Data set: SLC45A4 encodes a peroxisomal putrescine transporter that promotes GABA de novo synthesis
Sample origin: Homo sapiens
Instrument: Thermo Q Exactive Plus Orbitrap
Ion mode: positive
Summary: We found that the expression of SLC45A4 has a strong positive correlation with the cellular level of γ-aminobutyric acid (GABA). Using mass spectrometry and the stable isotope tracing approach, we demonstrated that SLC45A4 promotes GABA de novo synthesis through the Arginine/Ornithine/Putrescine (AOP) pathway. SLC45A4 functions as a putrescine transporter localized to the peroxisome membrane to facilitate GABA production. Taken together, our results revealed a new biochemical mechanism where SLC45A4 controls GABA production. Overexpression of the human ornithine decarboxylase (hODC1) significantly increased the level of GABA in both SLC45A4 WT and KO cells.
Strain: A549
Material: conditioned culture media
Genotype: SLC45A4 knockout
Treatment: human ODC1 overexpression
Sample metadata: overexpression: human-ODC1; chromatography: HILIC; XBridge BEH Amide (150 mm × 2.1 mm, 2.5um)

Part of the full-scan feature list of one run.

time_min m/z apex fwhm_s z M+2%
1.49 224.128 7.1e4 24 - -
1.49 345.231 6.0e4 21 - -
1.49 446.260 5.7e4 21 - -
1.49 158.097 4.7e4 34 - -
1.49 94.066 4.5e4 28 - -
1.49 121.040 4.4e4 18 - -
1.49 174.113 4.1e4 26 - -
1.49 224.980 3.9e4 17 - -
1.49 120.056 3.9e4 6 - -
1.49 209.969 3.8e4 5 - -
1.49 231.084 1.6e5 26 - -
1.49 604.354 6.3e4 20 - -
1.49 178.108 5.1e4 45 - -
1.49 203.068 4.4e4 11 - -
1.49 138.030 4.1e4 7 - -
1.49 354.264 4.1e4 31 - -
1.50 133.983 2.2e5 22 - -
1.50 127.123 8.0e4 23 - -
1.50 318.264 5.3e4 14 - -
1.50 163.001 5.1e4 6 - -
1.50 282.118 3.9e4 3 - -
1.50 635.372 3.8e4 6 - -
1.50 140.068 9.1e4 24 - -
1.50 112.112 8.2e4 26 - -
1.50 100.087 7.9e4 20 - -
1.50 252.171 5.8e4 25 - -
1.50 158.118 4.3e4 39 - -
1.50 141.102 4.2e4 28 - -
1.51 256.024 7.5e4 24 - -
1.51 314.181 1.5e5 25 - -
1.51 358.207 1.2e5 22 - -
1.51 116.071 6.0e4 37 - -
1.51 301.205 5.8e4 24 - -
1.51 591.938 5.2e4 2 - -
1.51 799.765 4.9e4 12 - -
1.51 214.997 4.9e4 14 - -
1.51 240.180 4.4e4 16 - -
1.51 188.128 4.0e4 8 - -
1.52 253.128 6.2e4 23 - -
1.52 100.051 4.9e4 25 - -
1.52 115.062 4.6e4 31 - -
1.52 183.161 4.0e4 9 - -
1.53 152.071 5.1e4 27 - -
1.53 96.056 4.4e4 14 - -
1.53 525.307 4.0e4 5 - -
1.54 76.076 4.9e4 15 - -
1.54 392.288 4.0e4 27 - -
1.54 270.155 1.5e5 24 - -
1.54 260.044 8.2e4 14 - -
1.54 569.333 5.2e4 8 - -
1.54 723.513 5.0e4 15 - -
1.54 516.302 4.7e4 19 - -
1.54 180.095 4.4e4 29 - -
1.54 317.208 3.9e4 8 - -
1.54 101.108 3.8e4 3 - -
1.55 182.139 4.5e4 8 - -
1.55 218.108 4.3e4 3 - -
1.55 233.993 4.2e4 8 - -
1.56 256.014 1.3e5 21 - -
1.56 560.328 6.0e4 19 - -
1.56 103.132 5.7e4 22 - -
1.56 134.118 4.9e4 17 - -
1.56 75.045 1.1e5 18 - -
1.56 160.076 6.7e4 21 - -
1.56 75.100 6.3e4 39 - -
1.56 282.118 4.1e4 27 - -
1.56 121.065 4.1e4 34 - -
1.57 267.144 4.6e4 21 - -
1.58 162.907 9.4e4 27 - -
1.58 215.223 4.6e4 4 - -
1.58 584.357 4.2e4 3 - -
1.59 116.046 4.1e4 32 - -
1.59 652.411 4.0e4 2 - -
1.60 341.252 5.9e4 21 - -
1.60 205.143 5.0e4 30 - -
1.61 168.102 3.9e4 5 - -
1.61 206.067 3.9e4 10 - -
1.62 90.055 3.8e4 10 - -
1.64 616.941 5.1e4 7 - -
1.64 366.139 3.8e4 2 - -
1.64 587.928 6.0e4 10 - -
1.66 612.960 5.8e4 11 - -
1.66 188.128 4.4e4 14 - -
1.67 567.942 2.0e5 2 - -
1.67 550.915 2.0e5 2 - -
1.67 540.890 1.8e5 2 - -
1.67 612.940 1.7e5 2 1 -
1.67 593.938 1.7e5 2 - -
1.67 586.964 1.6e5 2 - -
1.67 478.861 1.6e5 2 - -
1.67 573.912 1.6e5 2 - -
1.67 574.913 1.1e5 4 - -
1.67 577.872 1.0e5 2 - -
1.67 591.887 1.0e5 6 - -
1.67 668.822 1.0e5 11 - -
1.67 512.895 1.0e5 5 - -
1.67 617.887 9.8e4 10 - -
1.67 591.939 9.8e4 2 - -
1.67 685.849 9.0e4 13 - -
1.67 495.868 8.3e4 4 - -
